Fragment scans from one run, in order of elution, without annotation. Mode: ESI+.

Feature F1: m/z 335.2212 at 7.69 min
m/z  intensité
147.1170  24
193.1226  16
250.1886  22
253.1953  35
271.2059  51
282.2147  18
289.2164  85
299.2007  26
317.2105  17
335.2195  100

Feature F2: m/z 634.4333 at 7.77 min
m/z  intensité
426.3007  6
444.3113  27
462.3219  100
634.4352  29

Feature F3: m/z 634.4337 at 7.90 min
m/z  intensité
426.3008  4
444.3111  17
462.3219  100
634.4359  17

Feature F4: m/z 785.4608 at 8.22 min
m/z  intensité
315.2299  100
333.2404  50
411.2512  26

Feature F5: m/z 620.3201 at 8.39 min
m/z  intensité
230.0426  100
413.2666  27
620.3202  89

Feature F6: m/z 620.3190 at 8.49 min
m/z  intensité
230.0428  100
413.2670  28
448.3427  3
620.3199  84

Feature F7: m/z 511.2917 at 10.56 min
m/z  intensité
188.9984  4
229.1437  5
345.2768  100

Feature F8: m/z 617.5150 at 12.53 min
m/z  intensité
321.2403  13
335.2559  9
617.5179  100

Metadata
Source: Mus musculus
MS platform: Q Exactive
Preparation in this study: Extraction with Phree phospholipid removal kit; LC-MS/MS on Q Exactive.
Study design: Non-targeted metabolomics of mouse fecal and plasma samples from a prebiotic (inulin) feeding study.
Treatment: inulin prebiotic
Extract: Phree phospholipid removal kit
Material: feces
Data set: Plasma and Fecal Samples
